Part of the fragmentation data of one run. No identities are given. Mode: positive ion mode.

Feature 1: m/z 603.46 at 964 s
mass;norm. int.
175.03;0.07
177.11;0.06
191.03;0.05
193.05;0.05
209.09;0.08
217.14;0.04
219.14;0.05
221.03;0.14
233.22;0.20
235.19;0.09
255.00;0.05
259.22;0.03
265.07;0.17
275.37;0.08
277.30;1.00
279.14;0.31
297.23;0.08
299.26;0.22
303.38;0.15
305.33;0.09
309.24;0.13
321.20;0.68
323.23;0.07
347.20;0.04
359.37;0.06
365.17;0.04
367.15;0.05
403.31;0.18
409.36;0.08
427.46;0.04
447.35;0.14
455.40;0.04
471.40;0.08
491.37;0.92
515.46;0.30
559.46;0.35

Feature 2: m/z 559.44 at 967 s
mass;norm. int.
162.93;0.03
165.02;0.05
175.10;0.03
177.05;0.10
191.08;0.03
193.11;0.02
209.05;0.04
217.05;0.04
221.15;0.07
233.15;0.11
235.08;0.15
253.07;0.06
255.15;0.11
259.19;0.03
261.25;0.02
265.18;0.07
275.32;0.04
277.25;1.00
279.17;0.07
297.07;0.02
299.29;0.02
303.26;0.08
305.29;0.02
309.21;0.04
315.26;0.03
321.32;0.19
323.17;0.05
343.33;0.02
359.26;0.13
365.21;0.05
403.36;0.10
427.39;0.03
447.37;0.91
471.36;0.13
515.46;0.15
541.12;0.03

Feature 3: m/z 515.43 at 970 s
mass;norm. int.
165.05;0.03
176.97;0.07
191.08;0.03
209.08;0.11
211.17;0.04
221.08;0.03
233.25;0.11
235.18;0.03
265.23;0.02
277.20;0.26
279.15;0.07
297.08;0.02
299.17;0.02
303.33;0.06
315.24;0.10
321.20;0.27
359.31;0.06
403.28;1.00
427.38;0.04
471.42;0.06

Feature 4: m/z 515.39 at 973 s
mass;norm. int.
165.04;0.04
177.06;0.07
209.01;0.11
211.10;0.03
221.08;0.03
233.24;0.09
235.17;0.04
277.21;0.23
279.20;0.04
297.06;0.02
303.29;0.04
315.25;0.09
321.22;0.27
359.33;0.05
403.30;1.00
427.41;0.03
471.45;0.06

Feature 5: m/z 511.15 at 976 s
mass;norm. int.
144.98;0.08
157.14;0.08
158.93;0.11
168.98;0.03
171.09;0.04
173.02;0.24
174.41;0.02
175.12;0.21
187.17;0.25
197.18;0.28
215.16;1.00
233.09;0.19
245.10;0.02
257.12;0.26
275.20;0.10
285.16;0.09
303.24;0.62
345.44;0.02
363.29;0.15
423.36;0.14
451.27;0.52
470.08;0.02
493.41;0.10

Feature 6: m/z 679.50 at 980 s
mass;norm. int.
219.24;0.13
221.10;0.37
265.16;0.52
267.38;0.12
283.43;0.12
309.15;0.64
311.19;0.12
327.11;0.21
350.78;0.06
351.42;0.08
353.29;0.52
371.49;0.23
395.44;0.09
397.36;0.66
415.38;0.23
441.10;0.27
459.41;0.26
485.35;0.25
487.34;0.06
503.49;0.28
529.27;0.20
531.17;0.05
547.61;0.39
573.42;0.35
591.50;0.36
617.48;0.07
635.49;1.00
661.42;0.22

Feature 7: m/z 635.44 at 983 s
mass;norm. int.
178.98;0.04
221.19;0.40
245.26;0.02
265.16;0.38
267.34;0.04
283.23;0.08
309.25;0.25
311.22;0.08
327.28;0.12
351.13;0.03
353.27;0.44
355.21;0.09
371.33;0.27
377.49;0.03
397.29;0.38
399.39;0.07
415.30;0.12
441.19;0.17
459.44;0.05
482.99;0.02
485.42;0.17
487.78;0.05
503.46;0.18
529.36;0.13
547.46;0.42
591.51;1.00
617.57;0.18

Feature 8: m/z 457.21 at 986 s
mass;norm. int.
140.98;0.05
142.02;0.13
144.99;0.03
157.01;0.81
162.99;0.03
171.11;0.04
173.04;0.07
175.09;0.18
185.12;0.02
187.15;0.16
197.15;0.11
203.12;0.02
204.97;0.02
215.06;1.00
216.37;0.05
217.09;0.31
233.14;0.23
235.01;0.02
257.18;0.06
275.13;0.73
279.11;0.08
293.22;0.13
319.24;0.04
335.18;0.21
337.28;0.47
339.17;0.05
355.23;0.06
379.26;0.02
397.16;0.38
415.33;0.08

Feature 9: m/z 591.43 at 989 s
mass;norm. int.
175.07;0.10
176.97;0.85
205.15;0.03
219.09;0.12
221.14;0.35
223.03;0.15
227.19;0.04
248.98;0.05
265.19;0.47
267.29;0.08
283.24;0.35
309.12;0.77
311.28;0.11
327.22;0.20
333.22;0.05
353.26;0.41
355.34;0.18
371.19;0.11
397.40;0.71
415.42;0.19
441.36;0.16
459.41;0.46
485.31;0.31
503.50;0.65
529.48;0.07
547.55;1.00
573.49;0.16

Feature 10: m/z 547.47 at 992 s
mass;norm. int.
174.98;0.15
177.01;0.81
204.73;0.02
219.22;0.05
221.07;0.65
223.11;0.18
239.10;0.03
262.73;0.03
265.16;0.66
267.31;0.07
283.30;0.12
309.20;0.61
311.32;0.16
327.23;0.11
353.31;0.39
371.43;0.17
397.36;0.34
415.23;0.43
441.40;0.16
443.43;0.04
459.37;0.63
485.48;0.04
503.40;1.00
529.28;0.12

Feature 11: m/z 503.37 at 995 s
mass;norm. int.
175.01;0.11
177.07;1.00
201.22;0.03
219.14;0.11
221.19;0.59
223.24;0.05
239.16;0.09
265.20;0.44
267.14;0.11
283.30;0.18
309.18;0.50
311.26;0.06
327.22;0.12
352.69;0.05
353.32;0.25
371.35;0.21
397.23;0.29
415.40;0.81
441.20;0.09
459.38;0.96
485.40;0.18

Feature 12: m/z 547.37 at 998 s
mass;norm. int.
174.91;0.09
177.07;0.76
219.04;0.10
221.11;0.64
223.07;0.08
239.23;0.04
263.08;0.08
265.17;0.41
267.33;0.09
283.21;0.24
309.22;0.68
311.12;0.10
327.30;0.45
351.35;0.02
353.31;0.46
355.16;0.05
371.39;0.16
397.34;0.32
415.44;0.33
439.20;0.02
441.35;0.21
459.35;0.84
485.49;0.04
503.49;1.00
529.37;0.25

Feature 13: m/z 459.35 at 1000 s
mass;norm. int.
133.01;0.57
161.02;0.03
175.05;0.07
176.96;1.00
194.94;0.02
219.00;0.07
221.15;0.44
223.10;0.08
239.24;0.07
265.17;0.41
267.18;0.03
283.26;0.20
309.14;0.40
327.31;0.14
353.22;0.33
371.38;0.86
397.50;0.05
415.29;0.62
441.30;0.17

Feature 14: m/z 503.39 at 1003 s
mass;norm. int.
161.07;0.03
174.99;0.10
177.01;1.00
219.04;0.12
221.14;0.49
223.16;0.10
239.23;0.09
265.15;0.45
267.24;0.08
283.28;0.31
309.20;0.47
327.28;0.12
353.28;0.24
371.35;0.27
397.24;0.24
415.37;0.66
441.33;0.08
459.35;0.77
485.44;0.25

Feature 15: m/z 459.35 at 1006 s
mass;norm. int.
132.90;0.57
161.05;0.04
175.07;0.09
177.05;1.00
195.17;0.04
219.08;0.07
221.00;0.48
223.13;0.05
239.12;0.13
265.20;0.53
267.13;0.10
283.19;0.12
309.20;0.33
327.29;0.20
353.13;0.36
371.39;0.73
397.32;0.09
415.41;0.79
441.25;0.19

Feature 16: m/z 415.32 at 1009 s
mass;norm. int.
131.00;0.03
132.97;1.00
160.93;0.03
175.00;0.07
177.00;0.89
179.06;0.04
195.17;0.06
219.05;0.03
220.48;0.06
221.11;0.45
223.04;0.05
239.21;0.11
265.15;0.31
283.29;0.14
309.18;0.35
327.25;0.67
353.28;0.08
371.31;0.56
397.23;0.20

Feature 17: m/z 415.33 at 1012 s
mass;norm. int.
131.01;0.02
132.99;0.82
175.04;0.06
177.04;1.00
179.06;0.03
195.02;0.04
219.10;0.06
221.11;0.62
223.19;0.05
239.19;0.07
265.16;0.33
283.27;0.14
309.21;0.35
327.30;0.60
353.31;0.08
371.24;0.47
397.28;0.13

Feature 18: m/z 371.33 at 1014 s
mass;norm. int.
132.92;1.00
175.03;0.02
176.97;0.99
221.14;0.26
239.14;0.07
265.17;0.39
283.21;0.53
309.20;0.12
327.31;0.45
353.29;0.18

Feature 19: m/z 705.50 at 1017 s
mass;norm. int.
219.14;0.03
221.21;0.05
235.21;0.10
247.15;0.28
255.13;0.04
265.23;0.05
273.18;0.07
279.16;0.05
289.20;0.07
291.28;1.00
299.23;0.08
305.12;0.08
309.12;0.08
317.34;0.10
319.28;0.03
335.32;0.36
343.25;0.08
353.22;0.13
359.26;0.06
361.45;0.04
367.28;0.05
387.22;0.04
397.36;0.12
441.28;0.09
459.30;0.03
485.49;0.09
513.42;0.06
529.53;0.05
535.28;0.04
573.38;0.08
579.47;0.22
599.35;0.03
617.51;0.26
660.90;0.05
661.63;0.29
687.57;0.06

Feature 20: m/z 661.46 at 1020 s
mass;norm. int.
209.07;0.06
221.10;0.06
235.10;0.18
237.22;0.06
239.24;0.05
247.18;0.38
255.14;0.10
265.05;0.13
273.28;0.04
279.27;0.12
289.21;0.11
291.24;1.00
299.27;0.07
305.17;0.04
309.31;0.12
315.12;0.06
317.29;0.09
323.17;0.10
335.26;0.37
343.26;0.18
353.30;0.12
359.37;0.04
361.49;0.09
379.20;0.06
397.26;0.09
403.34;0.06
425.04;0.05
447.50;0.04
469.11;0.04
485.45;0.05
491.48;0.07
493.12;0.04
529.40;0.07
535.53;0.33
573.56;0.28
617.53;0.27

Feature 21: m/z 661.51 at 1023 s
mass;norm. int.
193.04;0.03
208.98;0.05
219.15;0.06
221.13;0.12
235.12;0.10
247.23;0.14
255.19;0.07
261.25;0.04
265.17;0.11
273.30;0.06
279.02;0.04
291.28;1.00
299.31;0.12
305.22;0.07
309.14;0.13
315.28;0.03
317.36;0.16
323.15;0.08
335.25;0.21
343.32;0.10
353.28;0.05
361.32;0.04
378.87;0.03
397.45;0.05
425.30;0.04
441.44;0.10
447.39;0.07
467.38;0.04
469.42;0.04
485.36;0.09
491.31;0.06
529.44;0.11
535.34;0.36
573.48;0.29
617.45;0.31
643.04;0.06

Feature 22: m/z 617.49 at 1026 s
mass;norm. int.
175.09;0.04
176.97;0.12
190.94;0.09
209.17;0.07
219.05;0.04
221.08;0.09
235.20;0.13
247.22;0.19
252.94;0.04
255.11;0.08
261.29;0.04
265.05;0.14
273.32;0.04
279.22;0.15
289.24;0.06
291.21;1.00
297.29;0.03
299.35;0.11
305.07;0.08
309.15;0.13
315.26;0.05
317.32;0.21
335.29;0.52
353.21;0.05
387.22;0.04
397.24;0.13
403.34;0.08
423.29;0.06
441.42;0.05
447.44;0.04
485.37;0.12
491.36;0.45
511.11;0.07
529.45;0.28
573.39;0.29
599.11;0.04

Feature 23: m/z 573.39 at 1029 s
mass;norm. int.
173.04;0.02
175.09;0.04
177.02;0.07
191.00;0.05
193.02;0.05
209.01;0.03
217.01;0.04
221.10;0.09
235.19;0.11
247.26;0.11
253.08;0.04
255.12;0.10
261.23;0.05
265.17;0.02
271.16;0.03
273.20;0.07
279.18;0.03
289.26;0.04
291.27;1.00
309.26;0.04
315.36;0.05
317.37;0.11
323.23;0.09
335.23;0.26
359.18;0.13
361.26;0.02
379.09;0.05
403.34;0.06
447.37;0.50
467.38;0.03
485.45;0.22
529.45;0.20

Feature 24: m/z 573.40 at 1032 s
mass;norm. int.
164.99;0.02
173.22;0.02
177.03;0.07
191.06;0.04
193.11;0.03
208.97;0.04
211.06;0.04
221.14;0.07
235.15;0.15
247.24;0.09
253.04;0.05
255.11;0.13
265.13;0.06
273.25;0.04
279.26;0.04
289.37;0.04
291.26;1.00
299.28;0.02
315.11;0.02
317.34;0.08
323.34;0.06
335.30;0.21
353.29;0.04
359.27;0.12
379.34;0.03
403.36;0.07
429.23;0.02
441.44;0.05
447.26;0.45
485.41;0.13
529.47;0.15
555.27;0.02

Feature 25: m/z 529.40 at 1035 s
mass;norm. int.
165.08;0.07
176.98;0.10
191.11;0.05
208.99;0.12
211.10;0.04
221.17;0.06
235.16;0.05
247.19;0.17
265.07;0.02
273.27;0.03
279.24;0.05
289.26;0.03
291.31;0.44
297.11;0.04
299.16;0.03
309.12;0.02
315.25;0.13
317.26;0.08
335.24;0.39
359.33;0.08
403.36;1.00
423.13;0.02
441.35;0.08
485.46;0.13

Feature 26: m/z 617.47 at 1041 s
mass;norm. int.
177.07;0.04
190.95;0.03
209.10;0.07
211.13;0.03
221.14;0.09
235.08;0.09
247.17;0.21
253.11;0.03
255.22;0.05
265.16;0.09
271.29;0.06
273.27;0.03
279.19;0.11
289.32;0.06
291.30;1.00
296.99;0.05
299.18;0.19
309.20;0.13
315.20;0.04
317.24;0.20
335.27;0.43
353.34;0.04
359.41;0.06
361.50;0.04
385.37;0.04
403.35;0.13
423.26;0.03
425.30;0.04
441.39;0.03
447.34;0.06
469.57;0.03
485.41;0.04
491.43;0.86
529.38;0.22
573.44;0.21
599.28;0.06

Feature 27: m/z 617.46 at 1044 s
mass;norm. int.
174.95;0.06
176.96;0.08
190.94;0.06
193.16;0.06
208.99;0.08
211.12;0.04
216.92;0.05
219.17;0.06
221.07;0.13
235.16;0.14
247.20;0.24
255.14;0.07
261.27;0.06
265.20;0.14
273.29;0.06
279.12;0.13
289.31;0.07
291.29;0.92
297.24;0.05
299.19;0.21
309.16;0.12
315.02;0.05
317.29;0.13
323.23;0.05
335.24;0.60
359.34;0.06
385.18;0.11
403.36;0.21
423.31;0.05
425.30;0.05
441.56;0.04
447.44;0.11
485.55;0.05
491.34;1.00
529.50;0.28
573.44;0.31

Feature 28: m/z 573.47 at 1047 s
mass;norm. int.
165.01;0.03
173.10;0.02
175.16;0.04
177.10;0.08
191.11;0.04
193.07;0.02
209.09;0.05
221.11;0.04
235.18;0.13
247.20;0.09
253.17;0.04
255.09;0.13
265.22;0.07
273.21;0.03
279.21;0.07
289.38;0.02
291.28;0.88
296.96;0.03
309.11;0.03
315.21;0.02
317.34;0.10
323.28;0.03
335.30;0.20
341.13;0.03
343.24;0.04
359.25;0.11
379.19;0.04
403.32;0.07
429.34;0.03
447.38;1.00
467.24;0.03
485.47;0.11
529.43;0.10
555.41;0.03

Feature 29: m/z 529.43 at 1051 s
mass;norm. int.
165.06;0.04
177.05;0.08
191.05;0.02
209.08;0.09
211.13;0.02
221.15;0.04
235.04;0.02
247.29;0.07
279.18;0.04
291.23;0.29
297.20;0.04
315.31;0.09
317.26;0.04
335.26;0.22
359.28;0.05
403.36;1.00
441.42;0.05
485.37;0.05

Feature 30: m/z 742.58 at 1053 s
mass;norm. int.
349.29;0.02
407.38;0.03
443.51;0.02
449.32;0.25
461.45;0.11
531.31;0.03
621.53;0.03
639.58;0.17
657.50;1.00
675.49;1.00
689.51;0.03
693.55;0.02

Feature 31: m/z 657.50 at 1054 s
mass;norm. int.
247.22;0.03
253.15;0.03
261.20;0.03
263.21;0.04
265.14;0.04
293.36;0.02
307.32;0.03
325.04;0.03
327.30;0.03
329.50;0.03
331.28;0.04
345.21;0.03
387.19;0.02
407.34;0.03
413.52;0.04
415.59;0.03
425.59;0.03
429.48;0.07
431.56;0.03
443.39;0.05
449.37;0.13
451.45;0.02
453.53;0.04
461.23;0.02
469.49;0.04
479.48;0.07
487.46;0.06
497.54;0.11
513.41;0.04
515.39;0.08
577.74;0.06
595.69;0.04
603.61;0.16
613.64;0.05
621.61;0.45
639.53;1.00

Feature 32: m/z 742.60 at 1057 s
mass;norm. int.
349.20;0.02
407.34;0.03
449.38;0.20
461.42;0.11
531.31;0.04
621.53;0.03
639.53;0.16
657.52;1.00
675.45;0.95
689.52;0.03
693.71;0.02
707.32;0.03

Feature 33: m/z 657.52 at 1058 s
mass;norm. int.
217.13;0.03
247.25;0.04
265.09;0.06
293.30;0.02
319.26;0.03
331.26;0.07
369.28;0.04
371.29;0.02
387.32;0.07
405.29;0.02
409.28;0.02
411.54;0.03
425.54;0.06
429.51;0.06
431.43;0.03
443.66;0.02
449.31;0.09
451.44;0.04
453.47;0.05
461.44;0.03
469.49;0.03
479.44;0.08
487.37;0.04
497.40;0.14
515.48;0.05
577.55;0.06
585.58;0.03
595.56;0.06
603.58;0.12
613.47;0.05
621.61;0.35
639.50;1.00

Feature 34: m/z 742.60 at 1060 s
mass;norm. int.
449.32;0.21
461.43;0.09
621.55;0.03
639.48;0.15
657.51;0.85
675.52;1.00
689.43;0.03
707.52;0.02

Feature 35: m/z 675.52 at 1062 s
mass;norm. int.
265.21;0.04
349.40;0.03
405.31;0.06
447.47;0.02
449.49;0.11
461.37;0.14
497.46;0.03
515.38;0.09
603.66;0.02
621.49;0.12
639.50;0.34
657.60;1.00

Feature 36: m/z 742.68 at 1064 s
mass;norm. int.
407.37;0.02
449.32;0.23
461.39;0.11
531.51;0.02
621.58;0.03
639.58;0.16
657.50;0.98
675.47;1.00
689.60;0.03

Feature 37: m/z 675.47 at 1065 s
mass;norm. int.
265.30;0.05
331.26;0.02
405.33;0.03
447.41;0.03
449.43;0.09
461.34;0.15
515.45;0.06
621.68;0.08
639.61;0.28
657.51;1.00

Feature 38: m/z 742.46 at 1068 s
mass;norm. int.
407.40;0.03
449.40;0.23
461.43;0.09
531.40;0.02
621.61;0.06
639.59;0.18
657.52;1.00
675.46;0.98
689.52;0.03

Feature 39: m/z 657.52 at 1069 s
mass;norm. int.
247.25;0.04
263.23;0.03
265.24;0.06
279.06;0.04
295.23;0.02
313.20;0.05
331.44;0.06
345.32;0.02
369.30;0.02
387.34;0.10
389.34;0.04
411.40;0.02
425.56;0.03
429.47;0.05
431.54;0.02
443.54;0.07
449.33;0.08
451.58;0.05
461.58;0.03
469.31;0.04
473.39;0.02
479.48;0.06
487.51;0.05
497.38;0.11
577.70;0.04
595.45;0.03
603.35;0.06
613.68;0.04
621.57;0.49
639.59;1.00

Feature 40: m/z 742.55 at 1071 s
mass;norm. int.
349.30;0.02
447.37;0.02
449.33;0.22
461.44;0.10
531.35;0.03
621.55;0.04
639.53;0.16
657.51;1.00
675.49;0.97
689.44;0.02
693.66;0.03

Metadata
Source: Celastrus orbiculatus
Instrument: Thermo LTQ
Title: 20200424 Celastrace orbiculatus CBNU
Tags: Dihydroagarofuran
Accession: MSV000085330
